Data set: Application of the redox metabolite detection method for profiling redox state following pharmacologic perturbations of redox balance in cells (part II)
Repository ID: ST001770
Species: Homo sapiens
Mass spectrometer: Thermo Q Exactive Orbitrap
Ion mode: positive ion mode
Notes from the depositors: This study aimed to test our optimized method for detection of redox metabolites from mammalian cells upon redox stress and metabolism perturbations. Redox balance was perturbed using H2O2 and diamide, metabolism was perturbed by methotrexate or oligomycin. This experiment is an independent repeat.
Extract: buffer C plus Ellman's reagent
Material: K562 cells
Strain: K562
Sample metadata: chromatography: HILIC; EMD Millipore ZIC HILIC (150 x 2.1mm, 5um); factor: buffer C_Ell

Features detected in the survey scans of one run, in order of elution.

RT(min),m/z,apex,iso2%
7.24,121.081,3.5e5,-
7.24,75.076,3.3e5,-
7.24,154.026,2.7e5,-
7.24,178.123,1.8e5,-
7.24,501.389,1.7e5,-
7.24,461.107,1.4e5,-
7.24,219.019,1.2e5,-
7.24,444.067,1.2e5,-
7.24,213.094,1.1e5,-
7.28,211.105,7.9e5,-
7.28,116.081,4.9e5,-
7.28,249.184,4.3e5,-
7.28,227.079,2.7e5,-
7.28,144.102,2.1e5,-
7.28,157.097,1.5e5,-
7.28,330.008,1.4e5,-
7.28,325.143,1.4e5,-
7.28,179.107,1.4e5,-
7.28,250.068,1.2e5,-
7.28,304.247,1.2e5,-
7.28,360.361,9.9e4,-
7.28,98.984,7.4e4,-
7.32,575.129,8.2e5,21
7.32,239.148,2.5e5,-
7.32,228.232,2.3e5,-
7.32,433.331,2.1e5,-
7.32,378.139,2.0e5,-
7.32,455.170,1.8e5,-
7.32,143.081,1.8e5,-
7.32,203.102,1.6e5,-
7.32,199.169,1.2e5,-
7.32,183.160,1.1e5,-
7.32,159.149,1.0e5,-
7.32,160.043,9.5e4,-
7.32,172.152,9.5e4,-
7.32,248.016,6.8e4,-
7.35,371.150,2.9e5,-
7.35,252.997,1.9e5,-
7.35,172.120,1.7e5,-
7.35,394.941,1.4e5,-
